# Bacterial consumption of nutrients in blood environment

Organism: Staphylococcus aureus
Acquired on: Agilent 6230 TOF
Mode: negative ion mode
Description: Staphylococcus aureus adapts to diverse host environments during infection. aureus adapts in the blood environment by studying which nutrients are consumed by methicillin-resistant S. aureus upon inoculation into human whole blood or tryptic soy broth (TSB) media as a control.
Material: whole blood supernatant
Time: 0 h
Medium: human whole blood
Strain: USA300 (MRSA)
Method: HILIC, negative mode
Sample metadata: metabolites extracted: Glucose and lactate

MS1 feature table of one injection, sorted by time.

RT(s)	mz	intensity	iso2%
72	142.045	1.5e4	-
72	438.115	1.5e4	-
72	265.067	1.2e4	-
73	70.945	3.7e4	-
73	249.864	2.8e4	-
73	251.861	2.7e4	-
73	193.813	2.4e4	-
73	122.983	1.7e4	-
73	213.888	1.7e4	-
73	75.008	1.5e4	-
73	144.026	1.4e4	-
73	257.818	1.2e4	-
73	215.884	1.2e4	-
73	253.064	1.1e4	-
73	259.814	1.0e4	-
74	281.053	2.1e4	-
74	427.012	1.8e4	-
74	331.041	1.8e4	-
74	237.059	1.6e4	-
74	491.155	1.6e4	-
74	448.993	8.8e3	-
75	225.059	3.0e4	-
75	321.055	2.5e4	-
75	72.992	1.9e4	-
75	442.983	1.1e4	-
75	345.965	7.8e3	-
75	459.183	6.5e3	-
75	138.015	6.4e3	-
76	421.003	2.9e4	-
76	630.141	2.8e4	-
76	585.054	2.3e4	-
76	288.042	2.3e4	-
76	619.037	2.3e4	-
76	298.153	2.2e4	-
76	145.922	1.5e4	-
76	635.015	1.4e4	-
76	290.044	1.2e4	-
76	418.138	1.1e4	-
76	172.095	1.1e4	-
76	641.020	1.0e4	-
77	1107.047	4.1e4	-
77	646.258	3.2e4	-
77	583.056	2.4e4	-
77	624.336	1.4e4	-
77	522.217	1.0e4	-
77	652.125	8.7e3	-
78	450.074	2.7e4	-
78	267.036	2.0e4	-
78	276.077	1.7e4	-
78	448.171	7.3e3	-
79	362.065	2.7e4	-
79	350.087	2.2e4	-
79	172.029	1.6e4	-
79	303.068	1.5e4	-
79	399.081	1.5e4	-
79	199.968	1.4e4	-
79	476.154	1.3e4	-
79	239.005	1.1e4	-
79	439.135	1.1e4	-
79	1021.588	8.5e3	-
80	443.177	3.2e4	-
80	452.089	3.2e4	67
80	326.086	2.2e4	-
80	162.028	1.3e4	-
80	473.152	1.2e4	-
80	249.965	1.1e4	-
80	540.099	9.9e3	-
80	250.056	8.0e3	-
80	454.217	6.4e3	-
81	232.050	3.4e4	-
81	342.047	2.7e4	-
81	327.070	2.1e4	-
81	169.022	1.9e4	-
81	116.033	1.5e4	-
81	244.060	1.5e4	-
81	227.885	1.3e4	-
81	464.299	9.0e3	-
81	335.072	8.4e3	-
82	499.203	4.2e4	-
82	226.021	3.3e4	-
82	246.059	3.1e4	-
82	392.135	2.5e4	-
82	321.059	2.4e4	-
82	319.061	1.8e4	-
82	235.057	1.5e4	-
82	465.160	1.3e4	-
82	408.133	1.3e4	-
82	419.140	1.3e4	-
82	410.140	1.2e4	-
82	517.214	1.1e4	-
82	521.191	9.4e3	-
82	338.085	7.1e3	-
83	403.136	3.5e4	-
83	130.047	3.0e4	-
83	222.789	2.9e4	-
83	487.190	2.3e4	-
83	224.788	2.2e4	-
83	288.877	2.1e4	-
83	394.119	1.8e4	-
83	435.111	1.7e4	-
83	242.117	1.7e4	-
83	225.888	1.6e4	-
83	112.038	1.2e4	-
83	461.208	1.2e4	-
83	183.030	1.1e4	-
83	220.790	1.1e4	-
83	427.177	1.1e4	-
83	567.308	8.5e3	-
83	292.869	8.0e3	-
83	432.131	7.5e3	-
84	364.141	4.1e4	-
84	228.104	3.4e4	-
84	204.086	3.0e4	-
84	198.806	2.7e4	-
84	290.095	2.7e4	-
84	471.174	2.1e4	-
84	197.023	2.0e4	-
84	196.809	1.9e4	-
84	108.901	1.8e4	-
84	157.861	1.7e4	-
84	553.294	1.6e4	-
84	184.020	1.5e4	-
84	214.011	1.2e4	-
84	110.898	1.2e4	-
84	405.147	1.2e4	-
84	107.023	1.2e4	-
84	203.798	1.1e4	-
84	117.021	1.1e4	-
84	554.288	1.1e4	-
84	171.011	1.1e4	-
84	252.067	8.4e3	-
84	588.366	8.0e3	-
84	475.205	7.9e3	-
85	254.077	3.5e4	-
85	72.942	3.2e4	-
85	175.838	2.2e4	-
85	423.134	1.8e4	-
85	152.015	1.6e4	-
85	539.275	1.5e4	-
85	382.119	1.3e4	-
85	229.107	1.2e4	-
85	96.921	1.1e4	-
85	133.985	8.0e3	-
85	1038.010	7.7e3	-
85	74.940	7.5e3	-
85	177.834	6.4e3	-
86	497.300	2.8e4	-
86	571.495	1.9e4	46
86	84.975	1.9e4	-
86	447.198	1.7e4	-
86	390.175	1.6e4	-
86	459.157	1.6e4	-
86	287.061	1.3e4	-
86	495.135	1.2e4	-
86	317.062	1.1e4	-
86	735.453	1.1e4	-
86	386.120	9.3e3	-
86	343.066	9.1e3	-
86	371.083	8.4e3	-
86	362.942	6.7e3	-
86	205.837	6.3e3	-
87	244.063	1.6e4	-
87	569.257	8.9e3	-
87	599.526	7.7e3	-
87	341.191	7.1e3	-
89	425.108	2.3e4	-
89	492.896	1.3e4	-
89	216.779	1.2e4	-
89	378.919	1.1e4	-
89	212.790	6.5e3	-
90	214.782	1.6e4	-
90	494.115	1.6e4	-
90	241.005	1.4e4	-
90	303.881	7.8e3	-
90	139.995	6.9e3	-
91	160.059	4.0e4	-
91	209.807	3.4e4	54
91	207.813	2.5e4	-
91	188.990	2.1e4	-
91	377.060	2.1e4	-
91	158.988	1.4e4	-
91	248.070	1.2e4	-
91	301.880	1.2e4	-
91	433.072	9.8e3	-
91	299.880	8.6e3	-
91	160.964	7.3e3	-
91	615.117	6.4e3	-
91	611.207	6.4e3	-
92	224.981	3.9e4	-
92	319.057	3.0e4	-
92	318.045	2.3e4	-
92	263.898	2.0e4	-
92	410.145	1.5e4	-
92	261.902	1.5e4	-
92	138.980	1.1e4	-
92	715.071	1.1e4	-
92	269.126	1.0e4	-
92	541.036	8.0e3	-
92	323.067	7.3e3	-
92	352.094	7.3e3	-
